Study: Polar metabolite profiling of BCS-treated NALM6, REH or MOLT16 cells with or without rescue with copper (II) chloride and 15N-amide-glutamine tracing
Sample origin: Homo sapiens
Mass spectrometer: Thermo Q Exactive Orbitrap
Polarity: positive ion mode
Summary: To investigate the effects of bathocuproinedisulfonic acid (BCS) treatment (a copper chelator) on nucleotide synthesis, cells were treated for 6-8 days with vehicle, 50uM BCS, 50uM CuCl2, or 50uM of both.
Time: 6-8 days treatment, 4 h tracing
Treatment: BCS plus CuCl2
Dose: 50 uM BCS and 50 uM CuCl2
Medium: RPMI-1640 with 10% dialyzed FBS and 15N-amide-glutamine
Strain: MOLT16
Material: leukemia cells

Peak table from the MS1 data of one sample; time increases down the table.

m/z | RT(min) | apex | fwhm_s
278.093 | 2.01 | 1.3e5 | 6
243.182 | 2.03 | 8.8e5 | 22
522.356 | 2.03 | 7.4e5 | 20
365.094 | 2.03 | 3.7e5 | 18
266.075 | 2.03 | 3.4e5 | 18
211.169 | 2.03 | 2.5e5 | 64
502.293 | 2.03 | 2.1e5 | 16
549.979 | 2.03 | 2.1e5 | 15
255.159 | 2.03 | 2.0e5 | 16
485.358 | 2.03 | 1.9e5 | 19
297.133 | 2.03 | 1.4e5 | 7
264.078 | 2.06 | 9.1e5 | 20
378.986 | 2.06 | 3.4e5 | 15
269.138 | 2.06 | 2.4e5 | 13
564.357 | 2.06 | 2.0e5 | 15
295.210 | 2.06 | 1.5e5 | 10
272.221 | 2.08 | 2.1e5 | 22
192.139 | 2.08 | 2.1e5 | 25
387.192 | 2.08 | 1.7e5 | 19
91.054 | 2.08 | 1.7e5 | 22
247.226 | 2.08 | 1.4e5 | 13
153.091 | 2.08 | 1.4e5 | 9
251.185 | 2.10 | 6.0e5 | 25
357.087 | 2.10 | 4.0e5 | 22
358.367 | 2.10 | 3.6e5 | 48
544.341 | 2.10 | 3.3e5 | 22
211.097 | 2.10 | 3.2e5 | 20
217.107 | 2.10 | 2.7e5 | 41
242.175 | 2.10 | 2.5e5 | 35
482.360 | 2.10 | 2.3e5 | 18
352.131 | 2.10 | 2.3e5 | 16
473.083 | 2.10 | 2.3e5 | 19
380.164 | 2.13 | 4.2e5 | 32
163.133 | 2.13 | 3.0e5 | 37
393.158 | 2.13 | 2.6e5 | 47
520.333 | 2.13 | 2.6e5 | 22
193.159 | 2.13 | 2.3e5 | 29
250.062 | 2.13 | 2.0e5 | 19
209.060 | 2.13 | 1.9e5 | 23
356.013 | 2.13 | 1.7e5 | 16
312.114 | 2.13 | 1.6e5 | 29
254.211 | 2.13 | 1.3e5 | 15
309.126 | 2.15 | 4.5e5 | 18
318.053 | 2.15 | 2.6e5 | 19
357.277 | 2.15 | 2.6e5 | 18
144.982 | 2.15 | 2.0e5 | 23
281.139 | 2.15 | 1.9e5 | 25
403.123 | 2.15 | 1.7e5 | 13
181.159 | 2.15 | 1.7e5 | 20
494.324 | 2.15 | 1.4e5 | 9
148.087 | 2.15 | 1.2e5 | 16
216.196 | 2.18 | 3.5e5 | 23
476.306 | 2.18 | 3.1e5 | 22
180.175 | 2.18 | 2.2e5 | 29
760.606 | 2.18 | 1.8e5 | 18
99.092 | 2.18 | 1.7e5 | 9
175.148 | 2.18 | 1.6e5 | 25
164.093 | 2.18 | 1.3e5 | 9
172.142 | 2.18 | 1.2e5 | 10
137.096 | 2.18 | 1.2e5 | 13
432.279 | 2.20 | 4.4e5 | 18
410.325 | 2.20 | 2.6e5 | 15
302.242 | 2.20 | 2.3e5 | 21
208.170 | 2.20 | 2.2e5 | 28
163.148 | 2.20 | 1.8e5 | 28
155.107 | 2.20 | 1.8e5 | 29
211.133 | 2.20 | 1.7e5 | 18
227.164 | 2.20 | 1.3e5 | 6
139.112 | 2.20 | 1.3e5 | 13
328.109 | 2.20 | 1.0e5 | 10
198.186 | 2.23 | 5.0e5 | 22
229.199 | 2.23 | 3.9e5 | 37
202.109 | 2.23 | 2.2e5 | 10
330.053 | 2.23 | 1.4e5 | 10
288.289 | 2.25 | 1.6e5 | 15
860.608 | 2.25 | 1.6e5 | 22
297.133 | 2.25 | 1.5e5 | 15
163.112 | 2.25 | 1.5e5 | 41
388.253 | 2.28 | 4.5e5 | 16
193.144 | 2.28 | 3.5e5 | 18
343.294 | 2.28 | 3.4e5 | 29
236.047 | 2.28 | 2.2e5 | 12
702.536 | 2.28 | 2.0e5 | 18
260.258 | 2.28 | 1.5e5 | 15
212.165 | 2.30 | 8.2e5 | 15
178.123 | 2.30 | 6.6e5 | 108
344.226 | 2.32 | 5.8e5 | 18
230.175 | 2.32 | 4.0e5 | 15
400.242 | 2.32 | 1.6e5 | 10
461.358 | 2.32 | 1.6e5 | 9
300.200 | 2.35 | 7.7e5 | 12
283.174 | 2.35 | 5.1e5 | 15
124.083 | 2.35 | 2.8e5 | 18
427.094 | 2.35 | 2.4e5 | 15
300.288 | 2.35 | 1.9e5 | 41
516.009 | 2.35 | 1.7e5 | 10
153.091 | 2.35 | 1.6e5 | 6
247.088 | 2.35 | 1.4e5 | 15
222.032 | 2.37 | 6.8e5 | 12
157.136 | 2.37 | 4.0e5 | 13
214.180 | 2.37 | 3.1e5 | 51
453.343 | 2.40 | 3.0e5 | 18
142.123 | 2.40 | 2.2e5 | 62
180.102 | 2.40 | 1.9e5 | 22
224.029 | 2.40 | 1.9e5 | 6
178.159 | 2.40 | 1.4e5 | 21
156.081 | 2.40 | 1.2e5 | 9
164.144 | 2.40 | 1.2e5 | 15
88.022 | 2.40 | 1.2e5 | 13
539.524 | 2.40 | 1.1e5 | 10
445.051 | 2.42 | 6.8e5 | 9
256.175 | 2.42 | 6.7e5 | 12
460.081 | 2.42 | 3.9e5 | 13
432.085 | 2.42 | 3.4e5 | 10
174.149 | 2.42 | 2.7e5 | 12
221.170 | 2.42 | 2.5e5 | 16
529.049 | 2.42 | 2.3e5 | 6
167.107 | 2.42 | 2.1e5 | 47
167.129 | 2.42 | 1.5e5 | 18
198.149 | 2.45 | 3.8e5 | 12
196.097 | 2.45 | 3.6e5 | 12
338.097 | 2.45 | 3.4e5 | 12
79.841 | 2.45 | 3.0e5 | 37
219.057 | 2.45 | 2.8e5 | 19
405.139 | 2.45 | 2.7e5 | 21
261.086 | 2.45 | 2.6e5 | 16
347.083 | 2.45 | 2.2e5 | 9
280.100 | 2.45 | 2.2e5 | 56
302.195 | 2.45 | 2.0e5 | 10
310.110 | 2.45 | 1.8e5 | 119
123.092 | 2.45 | 1.8e5 | 114
120.068 | 2.47 | 8.5e5 | 16
151.087 | 2.47 | 7.1e5 | 18
179.093 | 2.47 | 7.0e5 | 19
462.966 | 2.47 | 6.9e5 | 7
155.093 | 2.47 | 6.0e5 | 16
193.109 | 2.47 | 4.6e5 | 18
169.109 | 2.47 | 4.1e5 | 18
170.093 | 2.47 | 3.9e5 | 16
870.991 | 2.47 | 3.7e5 | 6
168.113 | 2.47 | 3.7e5 | 18
220.119 | 2.47 | 3.5e5 | 22
194.104 | 2.47 | 3.5e5 | 19
87.399 | 2.47 | 3.4e5 | 23
123.067 | 2.47 | 3.3e5 | 31
141.077 | 2.47 | 3.1e5 | 23
161.082 | 2.47 | 2.9e5 | 19
280.092 | 2.47 | 2.9e5 | 7
208.119 | 2.47 | 2.8e5 | 15
216.123 | 2.47 | 2.7e5 | 21
404.074 | 2.47 | 2.6e5 | 10
176.093 | 2.47 | 2.5e5 | 23
191.093 | 2.47 | 2.4e5 | 22
217.119 | 2.47 | 2.1e5 | 13
207.124 | 2.47 | 2.1e5 | 13
398.046 | 2.47 | 1.9e5 | 15
119.060 | 2.47 | 1.9e5 | 86
218.104 | 2.47 | 1.9e5 | 21
81.618 | 2.47 | 1.8e5 | 23
196.120 | 2.47 | 1.7e5 | 16
355.171 | 2.47 | 1.5e5 | 10
200.184 | 2.47 | 1.3e5 | 40
114.091 | 2.50 | 9.1e5 | 40
156.077 | 2.50 | 4.3e5 | 19
206.104 | 2.50 | 2.4e5 | 22
461.010 | 2.50 | 2.3e5 | 26
84.056 | 2.50 | 1.8e5 | 35
145.097 | 2.50 | 1.6e5 | 10
154.990 | 2.52 | 1.9e5 | 101
154.098 | 2.54 | 7.0e5 | 16
73.076 | 2.54 | 5.4e5 | 16
181.109 | 2.54 | 4.1e5 | 18
197.104 | 2.54 | 3.3e5 | 18
164.093 | 2.54 | 3.0e5 | 22
195.088 | 2.54 | 2.8e5 | 16
134.071 | 2.54 | 2.7e5 | 16
205.108 | 2.54 | 2.4e5 | 21
249.086 | 2.54 | 2.4e5 | 23
227.175 | 2.54 | 2.1e5 | 29
124.051 | 2.54 | 2.1e5 | 24
180.113 | 2.54 | 1.8e5 | 10
188.093 | 2.54 | 1.7e5 | 10
211.046 | 2.54 | 1.7e5 | 44
171.088 | 2.54 | 1.6e5 | 9
283.072 | 2.54 | 1.4e5 | 16
136.063 | 2.57 | 7.7e5 | 23
135.055 | 2.57 | 3.3e5 | 28
377.094 | 2.57 | 2.9e5 | 43
168.078 | 2.57 | 2.8e5 | 9
208.016 | 2.57 | 2.2e5 | 19
312.100 | 2.57 | 1.8e5 | 7
181.026 | 2.59 | 3.9e5 | 18
114.066 | 2.59 | 2.6e5 | 12
116.082 | 2.59 | 2.5e5 | 12
144.077 | 2.59 | 2.5e5 | 10
271.055 | 2.59 | 1.4e5 | 6
365.094 | 2.59 | 1.4e5 | 9
461.358 | 2.59 | 1.3e5 | 34
138.092 | 2.62 | 2.1e5 | 43
241.081 | 2.62 | 2.1e5 | 47
221.092 | 2.62 | 2.0e5 | 22
502.244 | 2.62 | 1.5e5 | 10
783.603 | 2.62 | 1.4e5 | 32
190.098 | 2.64 | 5.7e5 | 49
131.082 | 2.64 | 2.7e5 | 21
297.134 | 2.64 | 1.5e5 | 21
204.124 | 2.64 | 1.5e5 | 10
543.067 | 2.67 | 3.1e5 | 28
283.029 | 2.67 | 3.0e5 | 47
119.082 | 2.67 | 2.1e5 | 84
279.096 | 2.69 | 8.4e5 | 32
86.079 | 2.69 | 2.0e5 | 16
127.050 | 2.69 | 1.8e5 | 13
764.596 | 2.69 | 1.3e5 | 13
163.148 | 2.69 | 1.1e5 | 12
168.123 | 2.72 | 3.7e5 | 16
524.081 | 2.72 | 2.6e5 | 18
194.081 | 2.72 | 1.9e5 | 18
460.069 | 2.72 | 1.4e5 | 12
138.055 | 2.72 | 1.1e5 | 13
197.092 | 2.74 | 7.2e5 | 54
173.201 | 2.74 | 2.2e5 | 101
373.062 | 2.74 | 1.8e5 | 22
167.089 | 2.74 | 1.7e5 | 24
193.144 | 2.74 | 1.7e5 | 7
312.114 | 2.74 | 1.5e5 | 138
124.063 | 2.76 | 6.8e5 | 29
431.035 | 2.76 | 5.4e5 | 31
153.066 | 2.76 | 2.7e5 | 98
100.076 | 2.76 | 1.5e5 | 25
110.024 | 2.76 | 1.5e5 | 15
302.242 | 2.76 | 1.5e5 | 12
89.060 | 2.76 | 1.4e5 | 19
313.142 | 2.76 | 1.3e5 | 29
906.598 | 2.76 | 1.3e5 | 15
298.096 | 2.79 | 3.4e5 | 18
155.107 | 2.79 | 1.3e5 | 13
797.583 | 2.79 | 1.3e5 | 18
182.191 | 2.79 | 1.1e5 | 16
260.063 | 2.79 | 1.1e5 | 10
144.077 | 2.79 | 1.0e5 | 7
251.102 | 2.81 | 6.6e5 | 24
103.955 | 2.81 | 2.0e5 | 25
167.076 | 2.81 | 1.7e5 | 24
84.056 | 2.81 | 1.4e5 | 64
795.567 | 2.81 | 1.3e5 | 16
774.535 | 2.81 | 1.2e5 | 7
172.142 | 2.81 | 1.2e5 | 22
299.086 | 2.84 | 3.7e5 | 28
524.099 | 2.84 | 2.9e5 | 35
206.066 | 2.84 | 2.9e5 | 16
352.084 | 2.84 | 2.8e5 | 28
443.039 | 2.84 | 1.5e5 | 18
247.087 | 2.84 | 1.3e5 | 10
624.028 | 2.86 | 7.0e5 | 21
283.091 | 2.86 | 3.1e5 | 44
233.914 | 2.86 | 2.7e5 | 19
225.087 | 2.86 | 2.6e5 | 38
136.040 | 2.86 | 1.3e5 | 47
460.081 | 2.89 | 1.5e5 | 16
199.145 | 2.89 | 1.2e5 | 32
506.087 | 2.89 | 1.0e5 | 10
337.102 | 2.91 | 4.7e5 | 54
196.061 | 2.91 | 2.7e5 | 32
281.139 | 2.91 | 1.1e5 | 15
201.087 | 2.94 | 7.6e5 | 9
220.072 | 2.94 | 3.6e5 | 19
235.913 | 2.94 | 2.9e5 | 13
278.074 | 2.94 | 2.7e5 | 15
134.081 | 2.94 | 2.7e5 | 16
269.076 | 2.94 | 2.5e5 | 27
118.050 | 2.94 | 1.9e5 | 15
289.054 | 2.94 | 1.6e5 | 18
164.144 | 2.94 | 9.9e4 | 19
554.105 | 2.96 | 7.5e5 | 37
250.118 | 2.96 | 3.7e5 | 37
355.062 | 2.96 | 3.4e5 | 12
213.059 | 2.96 | 1.5e5 | 15
369.091 | 2.96 | 1.4e5 | 24
475.073 | 2.96 | 1.3e5 | 12
190.061 | 2.96 | 1.2e5 | 13
210.087 | 2.96 | 1.2e5 | 12
128.144 | 2.96 | 1.1e5 | 18
771.563 | 2.96 | 1.1e5 | 10
278.112 | 2.99 | 2.8e5 | 31
239.078 | 2.99 | 2.3e5 | 10
291.089 | 2.99 | 2.0e5 | 15
268.129 | 2.99 | 1.4e5 | 28
188.129 | 2.99 | 1.2e5 | 15
341.042 | 3.01 | 4.6e5 | 22
332.330 | 3.01 | 2.8e5 | 54
323.032 | 3.01 | 2.0e5 | 13
576.088 | 3.01 | 1.3e5 | 27
761.986 | 3.01 | 1.3e5 | 13
363.025 | 3.01 | 1.1e5 | 10
200.056 | 3.03 | 4.7e5 | 21
396.084 | 3.03 | 2.7e5 | 31
305.302 | 3.03 | 1.9e5 | 50
322.102 | 3.03 | 1.6e5 | 38
164.067 | 3.03 | 1.6e5 | 28
341.096 | 3.03 | 1.4e5 | 40
324.063 | 3.03 | 1.3e5 | 27
423.150 | 3.03 | 1.2e5 | 15
114.055 | 3.06 | 3.2e5 | 41
170.118 | 3.06 | 2.6e5 | 40
239.079 | 3.06 | 1.9e5 | 12
444.379 | 3.06 | 1.8e5 | 140
234.077 | 3.06 | 1.7e5 | 43
271.092 | 3.08 | 5.1e5 | 31
253.081 | 3.08 | 2.2e5 | 27
163.112 | 3.08 | 1.5e5 | 41
142.050 | 3.08 | 1.4e5 | 12
721.502 | 3.08 | 1.1e5 | 15
132.066 | 3.11 | 4.7e5 | 32
547.060 | 3.11 | 1.3e5 | 26
84.044 | 3.11 | 1.2e5 | 7
340.112 | 3.13 | 7.0e5 | 57
339.081 | 3.13 | 1.7e5 | 44
148.097 | 3.13 | 1.1e5 | 13
239.102 | 3.13 | 1.1e5 | 12
246.169 | 3.16 | 5.1e5 | 22
100.063 | 3.16 | 2.3e5 | 19
124.082 | 3.16 | 2.2e5 | 41
335.084 | 3.16 | 1.7e5 | 12
72.044 | 3.16 | 1.2e5 | 18
165.077 | 3.18 | 9.0e5 | 6
165.114 | 3.18 | 8.9e5 | 6
138.103 | 3.18 | 8.9e5 | 6
125.082 | 3.18 | 8.8e5 | 6
128.082 | 3.18 | 7.9e5 | 6
197.104 | 3.18 | 7.8e5 | 6
150.103 | 3.18 | 7.8e5 | 6
191.093 | 3.18 | 7.7e5 | 7
139.098 | 3.18 | 7.6e5 | 6
168.113 | 3.18 | 7.5e5 | 6
178.109 | 3.18 | 7.4e5 | 6
131.082 | 3.18 | 7.3e5 | 6
206.104 | 3.18 | 7.2e5 | 6
209.104 | 3.18 | 7.2e5 | 7
220.119 | 3.18 | 7.1e5 | 6
141.066 | 3.18 | 7.0e5 | 15
164.082 | 3.18 | 7.0e5 | 6
141.077 | 3.18 | 7.0e5 | 6
73.076 | 3.18 | 6.9e5 | 6
304.299 | 3.18 | 6.9e5 | 47
161.082 | 3.18 | 6.9e5 | 6
190.109 | 3.18 | 6.9e5 | 6
97.076 | 3.18 | 6.8e5 | 9
195.088 | 3.18 | 6.8e5 | 7
134.071 | 3.18 | 6.6e5 | 6
176.093 | 3.18 | 6.6e5 | 9
153.077 | 3.18 | 6.5e5 | 6
164.093 | 3.18 | 6.5e5 | 6
184.108 | 3.18 | 6.4e5 | 6
177.114 | 3.18 | 6.4e5 | 7
207.124 | 3.18 | 6.2e5 | 4
142.098 | 3.18 | 6.1e5 | 6
168.077 | 3.18 | 5.9e5 | 7
202.109 | 3.18 | 5.8e5 | 6
182.093 | 3.18 | 5.8e5 | 7
183.088 | 3.18 | 5.6e5 | 6
205.109 | 3.18 | 5.6e5 | 6
130.098 | 3.18 | 5.5e5 | 6
139.087 | 3.18 | 5.3e5 | 28
142.061 | 3.18 | 5.1e5 | 7
178.098 | 3.18 | 5.1e5 | 6
124.051 | 3.18 | 5.0e5 | 6
232.119 | 3.18 | 5.0e5 | 10
217.119 | 3.18 | 4.9e5 | 10
117.066 | 3.18 | 4.8e5 | 7
218.103 | 3.18 | 4.8e5 | 7
213.099 | 3.18 | 4.8e5 | 12
148.087 | 3.18 | 4.7e5 | 6
180.113 | 3.18 | 4.7e5 | 18
234.135 | 3.18 | 4.5e5 | 6
180.088 | 3.18 | 4.4e5 | 6
129.102 | 3.18 | 4.4e5 | 7
135.067 | 3.18 | 4.2e5 | 9
158.093 | 3.18 | 4.1e5 | 10
196.108 | 3.18 | 4.1e5 | 10
183.124 | 3.18 | 4.0e5 | 6
204.123 | 3.18 | 3.9e5 | 32
115.087 | 3.18 | 3.9e5 | 7
188.093 | 3.18 | 3.8e5 | 6
102.066 | 3.18 | 3.8e5 | 4
129.066 | 3.18 | 3.8e5 | 7
145.097 | 3.18 | 3.8e5 | 4
245.114 | 3.18 | 3.7e5 | 9
114.066 | 3.18 | 3.5e5 | 6
185.103 | 3.18 | 3.3e5 | 12
127.050 | 3.18 | 3.2e5 | 7
144.077 | 3.18 | 3.1e5 | 18
216.124 | 3.18 | 3.1e5 | 21
259.129 | 3.18 | 3.1e5 | 7
180.077 | 3.18 | 3.0e5 | 4
187.098 | 3.18 | 2.9e5 | 6
157.097 | 3.18 | 2.8e5 | 4
208.108 | 3.18 | 2.2e5 | 30
257.113 | 3.18 | 2.2e5 | 16
109.076 | 3.18 | 2.2e5 | 25
